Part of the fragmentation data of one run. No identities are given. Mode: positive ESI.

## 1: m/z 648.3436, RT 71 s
|mass/charge|Int.|
|-----|-----|
|281.9460|4|
|310.9222|7|
|311.9656|4|
|319.9150|4|
|321.9612|6|
|331.8331|4|
|332.9923|3|
|333.9747|10|
|334.9767|29|
|335.9753|5|
|361.9167|14|
|362.9606|8|
|364.9615|20|
|389.9203|6|
|390.9593|4|
|391.9461|100|
|392.9637|29|
|393.9626|4|
|471.0417|4|
|489.0507|6|
|519.9929|4|
|520.9862|4|

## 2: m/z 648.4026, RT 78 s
|mass/charge|Int.|
|-----|-----|
|283.9637|3|
|291.9066|3|
|310.9393|4|
|311.9753|4|
|333.9377|7|
|334.9940|18|
|335.9917|5|
|358.9225|3|
|361.9060|13|
|362.9105|8|
|364.9445|13|
|365.9667|3|
|388.9994|3|
|389.9517|3|
|390.9468|3|
|391.9453|100|
|392.9134|30|
|393.9692|3|
|439.0146|2|
|461.1167|3|
|520.0464|6|
|521.0170|5|

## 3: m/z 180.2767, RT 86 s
|mass/charge|Int.|
|-----|-----|
|119.9444|35|
|120.1579|10|
|123.9908|17|
|139.0032|33|
|148.0377|51|
|149.0302|20|
|150.9907|10|
|152.0843|19|
|153.0502|100|
|153.9654|15|
|158.8023|5|
|159.9480|52|
|162.0504|29|
|163.9908|15|
|164.8683|7|

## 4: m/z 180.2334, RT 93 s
|mass/charge|Int.|
|-----|-----|
|119.9846|23|
|121.9593|4|
|122.9903|6|
|138.0049|24|
|147.9063|17|
|149.9619|4|
|151.0529|10|
|152.9784|100|
|156.0168|9|
|158.9655|9|
|159.9008|44|
|160.8566|22|
|163.0816|9|
|165.8675|15|
|166.2152|4|

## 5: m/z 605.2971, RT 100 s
|mass/charge|Int.|
|-----|-----|
|295.0131|4|
|301.1382|3|
|306.0213|4|
|406.0679|7|
|407.4721|5|
|408.0860|12|
|409.0713|7|
|418.0237|5|
|477.0943|22|
|478.1513|4|
|486.9928|100|
|488.0469|17|
|545.0392|29|
|546.0834|7|
|557.0588|14|
|558.0510|5|
|568.0690|4|
|570.1017|4|
|586.0424|5|
|587.0793|88|
|588.0758|30|
|589.1074|4|

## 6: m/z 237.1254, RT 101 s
|mass/charge|Int.|
|-----|-----|
|104.1029|3|
|104.9907|3|
|118.1415|3|
|131.0764|24|
|136.0039|5|
|137.0823|4|
|147.0701|3|
|159.0279|4|
|165.0473|87|
|173.0356|68|
|175.1950|3|
|177.0406|60|
|178.0511|13|
|189.1967|5|
|193.0222|3|
|194.9981|100|
|202.0754|12|
|206.9850|62|
|217.0883|7|
|218.0721|49|
|219.0531|69|
|234.9593|2|

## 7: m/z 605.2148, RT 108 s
|mass/charge|Int.|
|-----|-----|
|307.0563|8|
|406.2341|7|
|408.0713|30|
|418.0067|11|
|432.0226|8|
|459.9486|7|
|473.0113|10|
|473.9156|7|
|477.0591|45|
|478.1743|17|
|487.0194|89|
|488.0311|17|
|541.0930|10|
|544.0417|8|
|545.1024|32|
|545.8560|11|
|546.0786|12|
|557.1007|11|
|586.0793|9|
|587.0763|100|
|588.0803|29|
|589.0457|9|

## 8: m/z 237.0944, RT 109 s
|mass/charge|Int.|
|-----|-----|
|102.8968|6|
|125.0025|13|
|131.0166|10|
|165.0142|100|
|172.0244|6|
|173.0584|45|
|177.0566|35|
|178.9906|6|
|189.0164|7|
|190.9904|12|
|192.1782|6|
|195.0164|85|
|199.0807|10|
|202.0235|6|
|205.0245|10|
|207.0583|32|
|213.8306|6|
|217.0456|47|
|217.2000|6|
|218.0901|62|
|219.0202|34|
|225.9591|6|

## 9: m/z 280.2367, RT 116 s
|mass/charge|Int.|
|-----|-----|
|120.0538|2|
|148.0009|4|
|153.0702|12|
|154.0071|2|
|179.9992|100|
|181.0304|6|
|182.0514|10|
|230.1178|3|
|248.1399|2|
|249.0120|3|
|252.1229|3|
|262.0849|3|

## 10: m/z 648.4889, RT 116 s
|mass/charge|Int.|
|-----|-----|
|281.9054|4|
|302.9017|3|
|310.9216|6|
|312.0038|4|
|319.9525|3|
|332.9854|5|
|333.9124|9|
|334.9348|17|
|335.9489|5|
|352.0144|3|
|361.9274|9|
|362.9318|11|
|364.9551|18|
|391.0428|4|
|391.9734|100|
|392.9419|21|
|393.9316|4|
|415.9922|3|
|441.1118|3|
|452.2784|3|
|519.9698|3|
|521.0755|4|

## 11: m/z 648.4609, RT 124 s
|mass/charge|Int.|
|-----|-----|
|283.9499|3|
|310.8839|4|
|312.0110|4|
|333.9254|8|
|334.9533|25|
|335.9430|8|
|360.9272|3|
|361.9613|12|
|362.9614|7|
|364.9445|16|
|391.9401|100|
|392.9691|35|
|393.9404|3|
|413.0117|3|
|431.0458|3|
|441.0404|4|
|456.9260|3|
|459.0268|3|
|489.0346|7|
|519.2208|3|
|519.9955|6|
|521.0396|5|

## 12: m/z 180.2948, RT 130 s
|mass/charge|Int.|
|-----|-----|
|107.0540|11|
|120.0000|96|
|123.0479|18|
|134.1163|11|
|147.9820|58|
|150.0262|36|
|152.9888|100|
|154.0214|14|
|154.9902|14|
|156.8967|12|
|159.9105|53|
|161.0354|24|
|163.8355|12|
|164.9978|20|
|166.0305|19|
|171.0220|15|

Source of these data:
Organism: Fungi
Instrument: amaZon X
Preparation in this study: Crude extracts of fungal strains in pure culture analysed by UPLC-ESI-MS/MS on an amaZon X ion trap.
Material: crude extract of pure fungal culture
Method: UPLC-ESI-MS/MS, amaZon X
Setting: root endosphere isolate
Title: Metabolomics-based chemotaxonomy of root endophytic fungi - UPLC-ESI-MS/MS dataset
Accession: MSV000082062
